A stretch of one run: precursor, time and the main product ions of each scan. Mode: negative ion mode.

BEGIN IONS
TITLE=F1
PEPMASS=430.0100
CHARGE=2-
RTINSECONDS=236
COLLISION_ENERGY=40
218.2656 100
78.9578 62
218.2394 40
303.4424 18
118.3407 16
295.0716 15
151.1923 15
85.0154 14
79.5703 14
118.4740 14
139.6016 13
99.0816 12
END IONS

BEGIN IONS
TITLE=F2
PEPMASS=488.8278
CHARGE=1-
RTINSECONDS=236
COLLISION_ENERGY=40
224.7854 100
218.2543 90
66.2098 49
88.1491 47
69.6922 47
59.7013 38
END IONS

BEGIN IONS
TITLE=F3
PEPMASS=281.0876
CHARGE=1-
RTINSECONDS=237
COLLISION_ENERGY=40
103.9190 100
268.7248 60
115.9188 56
END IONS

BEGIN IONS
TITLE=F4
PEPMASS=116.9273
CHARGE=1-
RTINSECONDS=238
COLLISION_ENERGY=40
116.9276 100
99.9245 17
100.9246 1
END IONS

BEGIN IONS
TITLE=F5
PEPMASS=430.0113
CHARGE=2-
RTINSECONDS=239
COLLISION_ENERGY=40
78.9577 100
224.3035 42
224.3250 32
75.4676 28
800.1639 26
243.5715 24
125.6213 23
68.8595 22
256.4596 21
66.1837 20
70.8882 20
END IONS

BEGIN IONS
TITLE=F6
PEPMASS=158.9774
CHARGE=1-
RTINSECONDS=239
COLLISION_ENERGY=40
130.9823 100
102.9874 39
86.9925 16
114.9873 8
131.9837 8
127.8690 8
158.9777 7
70.9977 6
97.0646 6
141.8670 5
71.0127 3
99.9248 3
75.0076 3
59.0125 2
83.0128 2
141.8891 2
95.0482 2
102.1273 2
109.8703 2
END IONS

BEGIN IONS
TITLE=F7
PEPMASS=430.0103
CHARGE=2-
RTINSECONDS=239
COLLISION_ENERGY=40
220.5547 100
78.9581 66
289.5592 23
619.9040 23
419.4895 22
373.3413 21
450.5052 21
183.9771 19
END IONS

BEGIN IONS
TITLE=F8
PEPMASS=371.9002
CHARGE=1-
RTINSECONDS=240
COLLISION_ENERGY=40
235.9256 100
211.0795 45
103.9188 41
59.0213 36
END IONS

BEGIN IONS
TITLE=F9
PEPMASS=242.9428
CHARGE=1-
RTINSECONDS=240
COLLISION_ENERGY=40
174.9548 100
146.9600 85
118.9650 23
220.9849 20
220.9577 17
END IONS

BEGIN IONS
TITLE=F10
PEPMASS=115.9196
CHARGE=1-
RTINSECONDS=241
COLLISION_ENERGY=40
115.9197 100
99.9246 75
100.9246 1
74.0236 1
73.0282 1
END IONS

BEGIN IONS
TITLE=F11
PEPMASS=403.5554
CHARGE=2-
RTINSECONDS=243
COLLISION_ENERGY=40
267.2312 100
78.9577 61
221.5503 40
221.5260 29
243.8789 21
134.0455 20
178.2556 18
124.9447 17
289.8851 17
173.3512 17
261.8926 17
82.9812 16
END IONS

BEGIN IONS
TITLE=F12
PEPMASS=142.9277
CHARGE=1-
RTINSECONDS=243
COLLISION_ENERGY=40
75.0076 100
113.9248 34
99.9241 18
132.8844 14
END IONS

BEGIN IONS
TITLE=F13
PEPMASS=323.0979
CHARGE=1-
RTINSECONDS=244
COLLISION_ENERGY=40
219.7069 100
174.9556 20
190.8516 17
146.9594 15
105.5402 14
145.6594 14
184.4573 14
END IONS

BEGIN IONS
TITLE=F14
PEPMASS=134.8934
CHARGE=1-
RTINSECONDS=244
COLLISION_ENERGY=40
134.8935 100
99.9245 4
75.0074 4
87.0076 2
END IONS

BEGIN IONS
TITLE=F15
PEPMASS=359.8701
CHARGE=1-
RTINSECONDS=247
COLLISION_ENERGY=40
92.0281 100
210.1012 98
50.0470 98
84.8647 89
END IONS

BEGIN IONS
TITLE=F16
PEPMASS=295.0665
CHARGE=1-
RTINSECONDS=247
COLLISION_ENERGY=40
219.9284 100
282.8300 53
158.9780 33
250.8395 16
53.9752 15
END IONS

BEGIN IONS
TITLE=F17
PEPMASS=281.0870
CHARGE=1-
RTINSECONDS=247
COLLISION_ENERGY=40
220.1109 100
220.1370 45
103.9188 42
263.8401 32
134.8938 26
164.9287 25
227.2703 22
END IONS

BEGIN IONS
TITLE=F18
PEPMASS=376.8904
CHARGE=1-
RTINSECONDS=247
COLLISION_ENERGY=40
220.8560 100
220.8819 65
165.7721 35
207.9889 35
63.3987 34
90.4682 34
67.6301 32
342.5573 32
92.1552 30
101.7090 29
END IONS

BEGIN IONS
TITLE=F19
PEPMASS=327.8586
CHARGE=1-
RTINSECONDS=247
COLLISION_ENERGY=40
218.7508 100
281.8534 37
122.4909 11
77.6030 10
END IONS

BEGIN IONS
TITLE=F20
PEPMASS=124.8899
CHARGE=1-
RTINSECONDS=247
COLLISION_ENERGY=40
124.8919 100
97.0284 44
122.8927 28
112.9590 21
79.0602 18
END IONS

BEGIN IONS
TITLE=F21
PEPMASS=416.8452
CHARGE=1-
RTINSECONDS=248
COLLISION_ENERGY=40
224.7861 100
218.8065 87
218.8627 72
224.7647 69
120.0719 63
309.2356 55
306.1647 55
115.9198 50
122.0240 46
END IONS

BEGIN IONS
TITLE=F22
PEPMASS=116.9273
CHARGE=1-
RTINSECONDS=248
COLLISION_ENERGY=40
116.9276 100
99.9245 16
100.9247 1
END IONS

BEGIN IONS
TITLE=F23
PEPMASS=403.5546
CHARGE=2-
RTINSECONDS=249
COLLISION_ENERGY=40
267.2327 100
224.7762 41
78.9575 25
218.9563 22
289.8847 21
456.0275 20
134.0462 19
535.1242 19
293.9243 19
60.2626 19
101.7655 18
218.9365 18
74.7754 17
316.9742 16
75.8152 15
218.8934 15
END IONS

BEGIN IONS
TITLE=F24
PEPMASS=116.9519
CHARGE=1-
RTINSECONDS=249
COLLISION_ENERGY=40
99.9246 100
100.9247 9
END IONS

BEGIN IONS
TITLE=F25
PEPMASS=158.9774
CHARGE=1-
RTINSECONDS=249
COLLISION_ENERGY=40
130.9824 100
102.9875 38
86.9924 9
114.9875 6
127.8691 6
131.9834 6
70.9976 5
158.9778 5
97.0645 4
141.8669 3
68.9943 3
99.9245 3
103.9882 2
92.9945 2
103.0082 2
59.0126 2
131.0124 2
69.0334 2
115.0754 2
87.0079 2
77.8810 1
61.9870 1
END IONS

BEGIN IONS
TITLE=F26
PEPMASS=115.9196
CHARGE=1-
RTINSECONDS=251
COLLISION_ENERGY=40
115.9196 100
99.9246 76
100.9247 1
98.0235 1
73.0282 1
END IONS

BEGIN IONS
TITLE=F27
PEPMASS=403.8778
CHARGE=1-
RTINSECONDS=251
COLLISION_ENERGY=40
78.9579 100
267.2335 89
261.8904 46
268.2341 38
134.0463 29
152.9947 28
125.9777 21
END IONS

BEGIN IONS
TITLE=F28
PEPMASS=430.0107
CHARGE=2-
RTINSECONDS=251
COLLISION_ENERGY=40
78.9577 100
218.7005 30
224.7843 30
250.2751 29
142.9627 28
218.6533 27
119.2830 26
232.2733 25
222.2956 24
77.3225 23
175.4706 23
98.8153 21
END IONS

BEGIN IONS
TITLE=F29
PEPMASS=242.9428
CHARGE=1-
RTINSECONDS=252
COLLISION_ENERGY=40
174.9550 100
146.9600 61
220.0701 30
118.9650 17
122.8931 7
134.8931 6
100.0857 5
130.0291 5
END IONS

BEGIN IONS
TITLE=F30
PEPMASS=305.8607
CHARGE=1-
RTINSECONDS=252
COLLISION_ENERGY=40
224.7696 100
220.1445 87
247.8103 82
154.0584 76
106.8586 68
116.0110 58
END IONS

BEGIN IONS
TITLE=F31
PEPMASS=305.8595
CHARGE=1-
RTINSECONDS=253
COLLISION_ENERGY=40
224.7796 100
247.8074 57
137.1070 50
101.1278 45
220.1603 42
END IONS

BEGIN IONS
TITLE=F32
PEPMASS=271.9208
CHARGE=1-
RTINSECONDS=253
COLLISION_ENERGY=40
225.9156 100
183.9125 91
57.0322 57
205.0919 54
END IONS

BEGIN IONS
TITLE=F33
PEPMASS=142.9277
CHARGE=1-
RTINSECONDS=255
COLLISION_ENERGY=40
75.0075 100
113.9252 25
99.9248 19
78.9989 17
127.9739 15
END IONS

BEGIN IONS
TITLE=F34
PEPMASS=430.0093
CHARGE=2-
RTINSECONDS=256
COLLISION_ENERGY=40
220.6944 100
78.9576 68
607.4648 18
79.6452 17
474.6792 17
END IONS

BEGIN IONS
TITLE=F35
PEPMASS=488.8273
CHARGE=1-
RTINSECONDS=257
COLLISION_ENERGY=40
352.8538 100
102.9480 82
196.2309 74
290.1974 71
184.2314 69
76.0502 56
END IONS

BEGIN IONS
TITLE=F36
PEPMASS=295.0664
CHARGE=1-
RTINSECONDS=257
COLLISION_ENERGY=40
282.8302 100
158.9768 53
130.9823 36
102.1217 32
END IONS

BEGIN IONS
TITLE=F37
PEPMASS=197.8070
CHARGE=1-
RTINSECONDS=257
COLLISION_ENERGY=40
162.8380 100
197.8071 86
103.9189 37
160.8410 37
122.8928 21
141.9113 13
123.9008 9
169.9057 8
87.9240 6
142.9453 3
61.9869 3
113.9538 3
108.9340 2
97.9590 2
114.9503 2
98.9552 2
108.9137 2
141.9492 2
154.9439 2
153.9113 2
152.9030 1
170.9405 1
END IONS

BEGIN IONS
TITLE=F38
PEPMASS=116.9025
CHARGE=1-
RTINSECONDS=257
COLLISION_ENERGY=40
99.9245 100
100.9247 7
END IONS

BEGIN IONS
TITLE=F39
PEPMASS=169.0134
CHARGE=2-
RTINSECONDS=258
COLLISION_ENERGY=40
134.8643 100
132.8667 32
221.2431 18
124.8843 16
169.0126 16
125.9946 16
103.9187 14
124.9579 13
153.9893 11
94.9791 9
125.0227 9
141.0181 8
97.0279 8
131.7229 8
105.1362 6
51.0431 6
END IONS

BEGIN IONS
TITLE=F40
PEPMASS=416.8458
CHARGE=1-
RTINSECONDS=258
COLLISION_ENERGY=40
224.7744 100
218.7983 69
62.0873 47
143.9776 45
364.4282 44
197.1634 43
317.1019 42
267.7552 42
223.1979 42
218.8136 41
END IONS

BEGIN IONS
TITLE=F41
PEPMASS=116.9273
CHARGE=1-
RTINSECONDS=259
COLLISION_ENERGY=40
116.9277 100
99.9246 17
100.9247 1
END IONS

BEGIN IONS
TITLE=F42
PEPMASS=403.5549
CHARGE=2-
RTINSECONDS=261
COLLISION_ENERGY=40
267.2318 100
78.9576 78
224.7789 38
779.8706 27
218.9103 25
195.9139 21
219.0071 21
131.5706 21
551.3264 21
85.9319 20
465.4242 20
END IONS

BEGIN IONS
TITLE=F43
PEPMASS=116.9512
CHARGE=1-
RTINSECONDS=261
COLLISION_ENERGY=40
99.9246 100
100.9247 9
116.9478 8
END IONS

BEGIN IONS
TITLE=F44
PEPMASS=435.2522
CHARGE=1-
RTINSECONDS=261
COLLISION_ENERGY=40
267.2332 100
435.2503 53
224.7850 43
224.7637 24
229.1767 23
78.9579 23
94.1283 22
END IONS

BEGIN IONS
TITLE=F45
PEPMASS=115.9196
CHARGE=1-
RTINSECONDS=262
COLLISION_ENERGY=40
115.9196 100
99.9246 70
73.0283 1
100.9249 1
END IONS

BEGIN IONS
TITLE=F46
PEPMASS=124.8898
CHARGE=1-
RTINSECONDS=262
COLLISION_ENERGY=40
124.8910 100
97.0284 46
END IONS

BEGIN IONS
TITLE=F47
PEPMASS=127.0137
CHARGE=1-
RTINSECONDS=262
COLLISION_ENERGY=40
127.0135 100
86.0234 12
100.0393 7
71.0125 5
99.0078 5
85.0281 5
83.0489 4
END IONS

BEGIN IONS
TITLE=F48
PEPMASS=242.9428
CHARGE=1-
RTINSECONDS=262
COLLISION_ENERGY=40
174.9552 100
146.9602 70
118.9648 14
116.9269 5
174.8011 4
141.0270 4
70.0400 3
END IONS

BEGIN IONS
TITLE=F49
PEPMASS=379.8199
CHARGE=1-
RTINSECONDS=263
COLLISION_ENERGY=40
221.5256 100
221.5507 92
283.8372 84
265.8265 62
168.9578 49
212.3555 49
81.8465 47
54.7962 44
54.3065 43
85.6139 43
54.3032 40
END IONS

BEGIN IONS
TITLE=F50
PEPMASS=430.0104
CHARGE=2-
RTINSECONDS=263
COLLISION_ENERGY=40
78.9577 100
224.7854 40
218.7154 39
63.7243 32
75.1015 32
378.8594 32
121.3892 32
102.1981 32
68.3468 31
382.1589 30
96.1309 29
224.3925 29
571.4706 28
161.0959 28
END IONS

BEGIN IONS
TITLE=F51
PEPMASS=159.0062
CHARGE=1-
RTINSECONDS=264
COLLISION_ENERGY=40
130.9824 100
102.9875 36
86.9925 14
114.9874 11
70.9975 8
127.8690 8
131.9836 7
97.0644 6
141.8668 4
99.9247 3
59.0125 3
68.9944 3
99.0073 3
61.9871 2
103.9883 2
105.9079 1
85.9997 1
END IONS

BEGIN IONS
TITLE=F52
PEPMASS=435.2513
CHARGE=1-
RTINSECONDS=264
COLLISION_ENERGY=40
267.2331 100
435.2526 59
333.7288 34
138.0749 33
52.9627 27
END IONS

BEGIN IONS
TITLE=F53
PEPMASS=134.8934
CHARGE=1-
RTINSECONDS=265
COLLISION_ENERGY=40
134.8935 100
99.9244 4
75.0074 3
87.0075 1
END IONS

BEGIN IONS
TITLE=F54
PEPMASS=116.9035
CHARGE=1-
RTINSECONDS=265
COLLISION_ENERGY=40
99.9245 100
100.9247 7
116.8999 3
END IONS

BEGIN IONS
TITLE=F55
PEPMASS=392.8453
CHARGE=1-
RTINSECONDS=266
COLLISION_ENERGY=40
218.2448 100
218.2715 68
278.8546 26
72.9259 16
END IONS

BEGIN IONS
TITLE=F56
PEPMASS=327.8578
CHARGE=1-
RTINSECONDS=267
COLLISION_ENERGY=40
281.8529 100
224.7787 85
219.8452 51
146.9215 42
195.9086 36
END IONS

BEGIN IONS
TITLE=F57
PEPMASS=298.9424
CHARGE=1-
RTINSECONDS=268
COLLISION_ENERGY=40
298.9427 100
79.9560 19
121.9940 10
204.9274 9
END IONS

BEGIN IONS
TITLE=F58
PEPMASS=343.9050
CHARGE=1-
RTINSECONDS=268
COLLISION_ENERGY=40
223.6876 100
229.8734 69
181.8971 45
217.7419 43
199.9560 35
55.4624 34
113.3703 33
END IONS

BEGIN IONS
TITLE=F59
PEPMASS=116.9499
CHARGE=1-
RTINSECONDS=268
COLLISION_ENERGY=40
99.9246 100
100.9246 9
116.9488 7
73.0282 3
END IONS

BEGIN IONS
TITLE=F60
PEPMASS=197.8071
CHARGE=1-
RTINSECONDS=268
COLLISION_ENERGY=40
162.8380 100
197.8071 83
103.9189 46
160.8410 39
122.8931 24
123.9006 10
141.9115 8
169.9064 6
87.9238 5
142.9451 4
108.9135 3
98.9553 3
114.9500 3
61.9869 2
141.9487 2
169.9442 2
113.9539 2
108.9342 2
END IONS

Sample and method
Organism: Edwardsiella tarda
Acquired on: Agilent 6470A
Treatment: control (no arginine)
Material: Bacterial cells
Time: 5 h
Medium: M9 minimal medium
Strain: ATCC 15947
Run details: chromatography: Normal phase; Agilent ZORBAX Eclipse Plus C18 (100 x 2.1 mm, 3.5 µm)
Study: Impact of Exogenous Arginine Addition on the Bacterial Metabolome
